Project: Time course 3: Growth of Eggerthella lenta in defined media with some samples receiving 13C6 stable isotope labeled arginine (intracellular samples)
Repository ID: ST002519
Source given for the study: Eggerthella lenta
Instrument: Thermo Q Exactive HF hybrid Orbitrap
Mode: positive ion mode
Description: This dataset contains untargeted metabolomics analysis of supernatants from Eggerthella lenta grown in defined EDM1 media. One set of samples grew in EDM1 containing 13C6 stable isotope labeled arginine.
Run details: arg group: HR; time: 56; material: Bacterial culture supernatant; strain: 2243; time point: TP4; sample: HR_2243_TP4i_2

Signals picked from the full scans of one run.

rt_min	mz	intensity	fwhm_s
1.66	118.1228	4.8e4	7
1.67	89.0598	2.4e5	7
1.67	189.0524	1.2e5	3
1.67	106.0500	6.7e4	19
1.67	173.0788	6.0e4	5
1.67	218.0912	5.8e4	17
1.67	177.9801	5.8e4	19
1.67	114.9353	5.1e4	7
1.67	314.3058	4.7e4	5
1.68	168.1233	4.4e5	6
1.68	195.9937	1.2e5	9
1.68	182.9977	1.2e5	13
1.68	215.1055	1.1e5	3
1.68	200.1280	1.1e5	7
1.68	196.1836	1.0e5	10
1.69	184.0970	6.8e5	8
1.69	332.3163	6.6e5	29
1.69	198.1769	3.0e5	6
1.69	184.9895	1.4e5	4
1.69	214.0603	8.5e4	9
1.69	183.0311	7.4e4	19
1.69	117.9597	6.9e4	26
1.69	187.9814	6.7e4	6
1.69	99.0555	6.5e4	7
1.69	302.2150	5.6e4	8
1.69	194.1595	5.1e4	8
1.69	182.9418	4.9e4	9
1.69	100.0394	4.3e4	6
1.70	196.1555	3.2e5	7
1.70	304.3002	1.2e5	3
1.70	284.2072	1.0e5	9
1.70	108.5177	8.5e4	23
1.70	124.0758	7.9e4	6
1.70	309.8954	7.2e4	14
1.70	91.0544	5.6e4	46
1.70	125.0905	4.3e4	3
1.71	123.0555	5.9e5	4
1.72	144.9771	1.3e5	6
1.72	104.9591	5.2e4	6
1.72	80.0496	4.8e4	6
1.73	284.3316	4.3e5	2
1.73	214.0627	1.6e5	7
1.73	183.9840	1.5e5	5
1.73	140.9667	7.5e4	7
1.74	182.9762	2.7e5	33
1.74	99.0137	1.1e5	5
1.74	182.9691	7.9e4	16
1.74	105.0700	5.9e4	5
1.76	60.0446	5.7e5	124
1.76	156.1021	2.5e5	4
1.76	273.2535	6.0e4	22
1.76	241.9989	4.2e5	4
1.76	283.1754	3.5e5	8
1.76	140.0475	3.3e5	4
1.76	182.9777	2.7e5	24
1.76	159.1130	2.4e5	13
1.76	243.9968	2.1e5	3
1.76	174.1130	1.8e5	3
1.76	214.0565	9.2e4	10
1.76	99.0137	6.9e4	3
1.76	223.0544	6.8e4	8
1.76	146.0273	5.6e4	14
1.76	246.2428	5.0e4	10
1.77	122.0369	1.9e5	3
1.77	200.2372	1.5e5	20
1.77	146.0601	1.3e5	6
1.77	214.1155	1.2e5	17
1.77	197.1680	9.2e4	11
1.77	99.9692	8.1e4	6
1.77	109.0225	6.4e4	6
1.77	106.0500	5.4e4	8
1.77	103.1312	4.7e4	9
1.78	215.1055	9.7e4	5
1.78	167.0897	7.2e4	13
1.79	248.1287	7.1e4	4
1.79	99.0918	6.1e4	15
1.79	214.1804	5.7e4	4
1.80	77.9989	7.0e4	43
1.81	228.2685	5.5e4	4
1.81	221.0113	8.6e4	5
1.82	214.1446	2.6e5	10
1.82	298.1343	1.1e5	4
1.82	197.0014	8.1e4	21
1.82	99.0137	7.4e4	5
1.82	70.9419	6.4e4	26
1.82	178.9906	4.3e4	6
1.83	344.2283	7.7e5	7
1.83	214.0305	2.9e5	6
1.83	329.3166	1.9e5	12
1.83	214.9774	1.0e5	7
1.83	214.1190	9.8e4	4
1.83	198.1961	8.8e4	10
1.83	520.3332	7.1e4	11
1.83	331.9168	7.1e4	13
1.83	355.8769	7.0e4	16
1.83	327.2019	6.8e4	7
1.83	214.0528	6.4e4	4
1.83	432.8232	6.3e4	8
1.83	130.0501	5.4e4	32
1.84	92.0892	2.0e5	8
